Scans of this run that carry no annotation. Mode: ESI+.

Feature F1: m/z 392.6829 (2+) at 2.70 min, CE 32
m/z	Intensität
72.081	9
110.071	66
156.077	44
187.108	19
239.151	5
335.169	32
335.670	8
369.681	6
392.683	100
629.291	5

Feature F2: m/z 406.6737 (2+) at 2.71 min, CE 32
m/z	Intensität
72.081	27
84.044	43
84.081	19
102.055	37
129.102	45
240.134	18
355.161	23
397.668	85
398.167	33
406.673	100

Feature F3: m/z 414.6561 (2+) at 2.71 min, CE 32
m/z	Intensität
84.044	23
226.103	35
283.616	35
292.621	30
339.133	32
348.137	39
350.135	32
405.651	100
406.151	44
414.656	72

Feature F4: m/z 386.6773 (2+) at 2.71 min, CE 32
m/z	Intensität
72.081	59
84.044	30
84.081	33
129.102	100
240.134	30
258.145	32
262.140	28
337.150	27
355.161	42
373.172	33

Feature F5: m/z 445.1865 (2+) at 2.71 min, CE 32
m/z	Intensität
70.065	100
84.044	32
84.081	16
86.096	15
101.071	15
110.071	44
129.103	15
185.092	17
260.125	31
612.241	18

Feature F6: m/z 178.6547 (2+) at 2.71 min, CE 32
m/z	Intensität
84.960	100
90.948	40
104.964	46
112.112	61
118.943	63
132.957	35
133.017	36
144.102	35
161.012	89
170.142	69

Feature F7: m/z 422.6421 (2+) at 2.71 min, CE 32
m/z	Intensität
84.044	52
84.081	63
102.055	33
129.102	34
347.120	33
404.631	65
405.129	31
413.636	100
414.138	41
422.643	36

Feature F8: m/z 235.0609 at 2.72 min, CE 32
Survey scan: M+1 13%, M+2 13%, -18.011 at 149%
m/z	Intensität
70.065	45
83.021	2
102.054	3
140.836	2
175.048	2
202.967	2
204.984	2
217.049	4
220.977	3
235.060	100

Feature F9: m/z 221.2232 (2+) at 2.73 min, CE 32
m/z	Intensität
58.066	15
84.081	45
85.076	27
104.108	13
112.112	100
129.139	64
161.963	13
212.711	12
221.225	14
313.307	28

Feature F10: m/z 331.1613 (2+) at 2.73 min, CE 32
m/z	Intensität
70.029	37
72.081	78
84.044	51
84.081	28
102.055	30
129.102	100
183.113	48
226.116	38
373.174	33
390.200	24

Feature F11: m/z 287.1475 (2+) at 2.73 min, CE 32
m/z	Intensität
60.045	34
84.044	49
84.081	26
86.096	50
106.050	100
129.102	90
226.119	20
355.162	21
440.250	15
468.244	19

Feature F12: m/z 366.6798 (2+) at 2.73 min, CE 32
m/z	Intensität
72.081	33
84.044	33
84.081	19
102.055	41
129.102	32
141.066	77
159.077	100
187.072	52
258.145	32
546.289	56

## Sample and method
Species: Homo sapiens
Mass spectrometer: Thermo Q Exactive HF-X Orbitrap
Study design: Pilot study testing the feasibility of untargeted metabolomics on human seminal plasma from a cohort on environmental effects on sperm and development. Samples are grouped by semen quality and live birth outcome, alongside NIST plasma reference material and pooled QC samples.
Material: seminal plasma
Birth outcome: Not-live birth
Clinical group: low semen quality
This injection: seminal quality: LSQ
Project: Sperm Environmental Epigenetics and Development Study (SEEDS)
